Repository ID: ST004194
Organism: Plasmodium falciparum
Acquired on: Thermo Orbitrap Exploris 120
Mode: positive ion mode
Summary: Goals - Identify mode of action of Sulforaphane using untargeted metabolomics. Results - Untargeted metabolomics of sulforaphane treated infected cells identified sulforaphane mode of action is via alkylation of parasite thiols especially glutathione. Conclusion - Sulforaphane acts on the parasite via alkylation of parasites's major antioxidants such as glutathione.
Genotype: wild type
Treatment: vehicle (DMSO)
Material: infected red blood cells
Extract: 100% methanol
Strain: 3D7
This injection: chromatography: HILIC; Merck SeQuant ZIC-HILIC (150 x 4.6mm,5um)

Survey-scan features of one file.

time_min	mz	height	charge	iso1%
0.17	144.982	2.4e6	-	-
0.29	679.550	4.3e5	-	-
0.29	227.183	4.2e5	-	-
0.31	75.613	9.7e5	-	-
0.36	144.982	1.7e6	-	-
0.39	88.076	8.5e5	-	-
0.40	144.982	1.9e6	-	-
0.43	162.149	2.0e6	-	-
0.48	679.481	3.8e5	-	-
0.54	340.248	3.6e5	2	52
0.55	162.149	2.7e6	-	-
0.55	144.982	2.0e6	-	-
0.55	171.113	1.2e6	-	-
0.55	74.096	7.7e5	-	-
0.62	162.149	2.5e6	-	-
0.63	171.113	1.3e6	-	-
0.63	75.613	9.8e5	-	-
0.72	74.096	5.5e5	-	-
0.74	340.273	4.9e5	2	40
0.81	81.045	2.3e6	-	-
0.81	88.076	8.6e5	-	-
0.81	100.112	5.7e5	-	-
0.88	144.982	1.8e6	-	-
0.89	146.980	8.4e5	-	-
0.92	75.502	2.3e6	-	-
0.97	340.242	2.6e5	-	-
1.00	75.502	2.4e6	-	-
1.01	679.473	2.9e5	-	-
1.03	340.248	4.9e5	2	46
1.03	227.168	3.2e5	-	-
1.07	166.089	2.8e5	-	-
1.11	340.246	4.3e5	-	-
1.14	75.502	2.5e6	-	-
1.14	75.613	9.9e5	-	-
1.21	315.300	2.9e5	-	-
1.27	227.168	3.1e5	-	-
1.29	171.113	1.3e6	-	-
1.29	88.076	9.9e5	-	-
1.29	146.980	8.9e5	-	-
1.29	166.089	3.2e5	-	-
1.30	81.045	2.0e6	-	-
1.30	227.169	3.7e5	-	-
1.33	144.982	1.6e6	-	-
1.41	75.502	2.6e6	-	-
1.41	209.165	5.3e5	-	-
1.44	100.112	5.4e5	-	-
1.47	75.502	2.5e6	-	-
1.47	74.096	6.9e5	-	-
1.50	144.982	1.8e6	-	-
1.52	389.812	3.6e5	-	-
1.56	171.113	1.4e6	-	-
1.58	81.045	2.2e6	-	-
1.61	75.502	2.4e6	-	-
1.61	75.613	9.7e5	-	-
1.67	144.982	1.7e6	-	-
1.70	171.113	1.5e6	-	-
1.72	90.091	1.6e6	1	6
1.72	679.542	2.8e5	-	-
1.78	75.502	2.4e6	-	-
1.78	104.071	6.4e5	-	-
1.81	72.081	7.2e5	-	-
1.81	74.096	6.4e5	-	-
1.84	227.168	3.4e5	-	-
1.86	75.613	9.1e5	-	-
1.87	340.273	4.8e5	-	-
1.87	679.550	3.7e5	1	41
1.90	171.113	1.5e6	-	-
1.92	340.246	4.7e5	-	-
1.93	227.168	3.3e5	-	-
1.93	340.277	2.5e5	-	-
1.99	74.096	6.7e5	-	-
1.99	95.060	4.6e5	-	-
1.99	349.265	2.9e5	-	-
2.02	340.248	2.8e5	2	54
2.02	227.169	2.6e5	-	-
2.04	100.112	5.0e5	-	-
2.04	89.071	4.4e5	-	-
2.04	166.089	3.6e5	-	-
2.05	186.124	3.1e5	-	-
2.07	112.087	5.5e5	-	-
2.07	462.349	3.0e5	-	-
2.07	227.168	3.0e5	-	-
2.08	144.982	1.9e6	-	-
2.15	348.773	3.8e5	-	-
2.15	679.550	3.7e5	-	-
2.18	679.481	2.7e5	-	-
2.21	171.113	1.5e6	-	-
2.21	850.786	5.7e5	-	-
2.22	75.502	2.6e6	-	-
2.22	117.139	1.1e6	-	-
2.22	878.809	3.0e5	-	-
2.24	903.820	4.6e5	1	41
2.24	313.176	2.9e5	-	-
2.25	85.174	1.6e6	-	-
2.27	81.045	2.3e6	-	-
2.27	923.789	2.4e5	-	-
2.27	788.672	2.4e5	-	-
2.28	771.518	1.4e6	1	48
2.28	597.488	9.1e5	-	-
2.28	574.492	4.5e5	-	-
